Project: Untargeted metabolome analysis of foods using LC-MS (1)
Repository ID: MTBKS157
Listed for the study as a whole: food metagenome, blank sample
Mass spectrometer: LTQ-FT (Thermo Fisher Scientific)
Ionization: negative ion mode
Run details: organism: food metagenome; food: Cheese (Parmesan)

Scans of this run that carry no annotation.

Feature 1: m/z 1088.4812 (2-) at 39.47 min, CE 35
strong (>30%): 942.9885
medium (5-30%): 1886.6495
weak (<5%): 1066.5840 1595.7775

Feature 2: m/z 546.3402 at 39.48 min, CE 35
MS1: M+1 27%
strong (>30%): 251.0813 339.2889 529.3553
medium (5-30%): 320.2907 364.2329 460.4907 502.4602 504.4973
weak (<5%): 164.0049 180.0841 209.0515 225.2789 381.3349 485.4708

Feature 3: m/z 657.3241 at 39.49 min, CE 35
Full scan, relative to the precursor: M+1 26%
strong (>30%): 528.3492 639.4264
medium (5-30%): 243.2002 266.2002 413.3169 487.4243 510.3623 595.4453 613.4446
weak (<5%): 248.1882 430.4660

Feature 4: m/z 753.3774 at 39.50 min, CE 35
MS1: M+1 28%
strong (>30%): 525.3137 631.3808 735.4152
medium (5-30%): 227.2215 323.2966 324.2303 403.2809 428.2643 438.3337 507.2793 551.4841 649.3856 717.4915 736.3450
weak (<5%): 410.2133 700.3243 723.3702

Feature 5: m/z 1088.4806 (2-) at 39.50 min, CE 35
strong (>30%): 943.1667
medium (5-30%): 1886.7711
weak (<5%): 956.2104 1887.7289

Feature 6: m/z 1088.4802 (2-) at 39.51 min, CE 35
strong (>30%): 942.9948
medium (5-30%): 1886.8766
weak (<5%): 955.9778 1066.5486

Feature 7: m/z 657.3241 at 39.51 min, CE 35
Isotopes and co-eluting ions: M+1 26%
strong (>30%): 528.3747 639.2983
medium (5-30%): 243.1783 266.2103 413.2933 414.3029 487.3276 510.4272 529.3972 595.3940 613.4234 640.3460
weak (<5%): 248.2578 596.4520 614.4269

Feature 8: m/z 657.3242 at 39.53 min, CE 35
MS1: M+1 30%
strong (>30%): 528.3588 529.3902 639.3421
medium (5-30%): 243.1396 248.1737 266.1760 413.3263 414.3655 487.3824 510.4263 595.3770 596.6151 613.4590 614.5339 640.3530
weak (<5%): 267.2587 395.4025

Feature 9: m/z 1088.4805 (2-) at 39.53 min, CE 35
strong (>30%): 943.0088
medium (5-30%): 1886.6610 1931.9144
weak (<5%): 955.9983 1066.5526

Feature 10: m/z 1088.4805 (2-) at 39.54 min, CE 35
strong (>30%): 943.2592
medium (5-30%): 944.1011
weak (<5%): 1066.7838 1886.8461 1887.7936

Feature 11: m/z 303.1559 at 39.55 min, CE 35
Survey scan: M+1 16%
strong (>30%): 259.1959
medium (5-30%): 202.2022
weak (<5%): 241.1797

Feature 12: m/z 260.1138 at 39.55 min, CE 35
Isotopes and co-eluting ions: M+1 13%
strong (>30%): 127.9552 242.0626
medium (5-30%): 130.0176 130.9853 184.0556 216.0786
weak (<5%): 145.9522 185.1069 215.0881

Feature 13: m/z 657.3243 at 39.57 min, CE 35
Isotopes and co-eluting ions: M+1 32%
strong (>30%): 528.3491 529.3927 639.2987
medium (5-30%): 243.1625 266.2233 413.2706 414.2855 487.3250 510.1876 595.4406 613.3635 614.3969 640.4266
weak (<5%): 248.1794 596.5214

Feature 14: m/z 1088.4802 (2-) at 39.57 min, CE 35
strong (>30%): 942.9902 943.6169
medium (5-30%): 956.3341 1066.7346 1886.7629 1887.7316
weak (<5%): 1595.6733

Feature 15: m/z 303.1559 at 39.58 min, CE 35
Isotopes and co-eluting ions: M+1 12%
strong (>30%): 259.1212
medium (5-30%): 202.1640
weak (<5%): 241.1355

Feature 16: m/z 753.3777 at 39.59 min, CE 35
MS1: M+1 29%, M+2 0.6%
strong (>30%): 525.3355 551.4111 735.4429 736.4592
medium (5-30%): 227.0192 323.2091 324.2503 325.3640 403.2403 404.3770 428.2986 429.4769 438.3380 439.3707 507.1656 526.3450 552.4517 631.3740 632.3216 649.4564 650.4776 723.5793 724.4404 737.4130
weak (<5%): 508.2864 718.5548

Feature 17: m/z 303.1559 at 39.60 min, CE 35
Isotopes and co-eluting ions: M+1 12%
strong (>30%): 259.1655
medium (5-30%): 202.1432
weak (<5%): 241.1431

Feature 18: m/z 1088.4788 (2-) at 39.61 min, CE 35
strong (>30%): 943.3165
medium (5-30%): 944.0454 1887.7743 1976.1993
weak (<5%): 956.3617 1066.8357 1886.6881

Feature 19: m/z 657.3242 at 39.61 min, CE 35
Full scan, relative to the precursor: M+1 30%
strong (>30%): 529.3939 530.4753 640.3011 641.4289
medium (5-30%): 243.1702 244.2217 266.1326 267.1911 413.2946 414.2820 415.4260 488.4200 489.3992 512.4771 528.3486 596.1783 597.3527 614.5078 615.4185
weak (<5%): 444.3727 487.3361

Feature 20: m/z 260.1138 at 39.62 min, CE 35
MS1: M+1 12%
strong (>30%): 128.0236 242.0310
medium (5-30%): 130.9541 183.9787 216.2135
weak (<5%): 130.0231 146.0823 185.0409

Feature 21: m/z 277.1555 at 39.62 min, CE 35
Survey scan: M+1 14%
strong (>30%): 129.0679 146.9895 164.0481 233.1667
weak (<5%): 103.0031 259.1827

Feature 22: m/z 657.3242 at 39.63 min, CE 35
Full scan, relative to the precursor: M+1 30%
strong (>30%): 529.3222 530.4291 640.3069 641.3617
medium (5-30%): 243.1003 248.2015 266.2168 267.1670 413.3072 414.3102 415.3734 488.3455 489.2993 511.4539 528.3275 596.4973 597.5518 614.4568 615.4577
weak (<5%): 244.1881

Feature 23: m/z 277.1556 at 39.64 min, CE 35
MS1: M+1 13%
strong (>30%): 129.0796 147.0175 163.9953 233.1994
medium (5-30%): 102.9916

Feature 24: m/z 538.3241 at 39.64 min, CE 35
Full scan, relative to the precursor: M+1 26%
strong (>30%): 494.3782 495.3836
medium (5-30%): 284.1838 437.3727
weak (<5%): 419.4680 438.4097

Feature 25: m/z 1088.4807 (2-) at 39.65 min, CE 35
strong (>30%): 943.4550 944.0691
medium (5-30%): 1067.2214 1887.8920 1888.8986
weak (<5%): 956.3994 1596.7416 1887.1058

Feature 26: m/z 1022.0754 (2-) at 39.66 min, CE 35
strong (>30%): 480.1750 618.6462 630.5808 809.7994 858.6233 992.8796 1874.6086 1963.4275 1984.6702 1994.4708
medium (5-30%): 305.1969 421.5462 619.5227 631.3679 722.5577 905.6090 935.6533 1745.3778 1839.9716 1848.5159 1886.4594 1964.5250 1967.2014 1968.5470 1973.3458 1980.4094 1989.0219 1990.4792

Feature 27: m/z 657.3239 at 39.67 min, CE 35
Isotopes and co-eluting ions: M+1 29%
strong (>30%): 529.4099 530.3723 640.3627 641.3305
medium (5-30%): 243.1474 266.1814 267.2261 413.3083 414.2974 415.3436 488.3354 528.5133 596.4207 597.5246 614.4842 615.4581
weak (<5%): 244.2022 511.3190

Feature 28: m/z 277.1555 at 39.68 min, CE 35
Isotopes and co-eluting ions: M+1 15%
strong (>30%): 128.9971 147.0322 164.0123 233.2130
weak (<5%): 103.0726

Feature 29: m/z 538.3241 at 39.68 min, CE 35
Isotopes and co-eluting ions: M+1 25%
strong (>30%): 494.4052 495.3637
medium (5-30%): 284.2178 437.4027
weak (<5%): 419.3563 438.4792

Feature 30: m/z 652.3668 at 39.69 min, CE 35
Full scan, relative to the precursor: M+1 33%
strong (>30%): 608.4631
medium (5-30%): 533.5215 551.6521

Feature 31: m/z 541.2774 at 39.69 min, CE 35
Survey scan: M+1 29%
strong (>30%): 298.2083 426.2387 496.3911
medium (5-30%): 497.4685
weak (<5%): 439.4277 495.3872

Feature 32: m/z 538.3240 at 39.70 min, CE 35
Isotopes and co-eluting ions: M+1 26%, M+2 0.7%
strong (>30%): 494.3687
medium (5-30%): 284.2076 437.3971 495.3723
weak (<5%): 419.4114 438.5071

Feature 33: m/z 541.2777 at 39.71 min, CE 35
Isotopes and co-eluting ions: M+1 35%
strong (>30%): 298.2175 426.2726 496.4075
medium (5-30%): 495.4683 497.4835
weak (<5%): 439.3638

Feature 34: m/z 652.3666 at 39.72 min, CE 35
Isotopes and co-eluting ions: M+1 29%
strong (>30%): 608.4557
medium (5-30%): 533.4013 551.5091

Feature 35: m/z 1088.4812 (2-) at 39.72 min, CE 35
strong (>30%): 943.6991
weak (<5%): 1067.3711 1887.8046 1888.7395

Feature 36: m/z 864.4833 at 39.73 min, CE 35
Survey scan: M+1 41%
strong (>30%): 820.5666
medium (5-30%): 537.3564 705.4438 776.4944
weak (<5%): 493.4875

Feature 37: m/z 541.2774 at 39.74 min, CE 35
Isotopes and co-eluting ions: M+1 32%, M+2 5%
strong (>30%): 298.2202 426.2839
medium (5-30%): 496.3899
weak (<5%): 495.4844 497.4973

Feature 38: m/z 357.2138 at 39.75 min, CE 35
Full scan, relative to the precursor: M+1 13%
strong (>30%): 323.3117 340.2369
medium (5-30%): 226.1744 243.2893
weak (<5%): 130.0607 140.0661

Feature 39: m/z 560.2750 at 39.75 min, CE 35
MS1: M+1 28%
strong (>30%): 516.3287
weak (<5%): 472.4301 542.3474

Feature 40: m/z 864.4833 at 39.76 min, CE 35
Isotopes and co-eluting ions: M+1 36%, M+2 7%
strong (>30%): 820.5213
medium (5-30%): 705.4773 776.5456
weak (<5%): 493.4257 537.2963
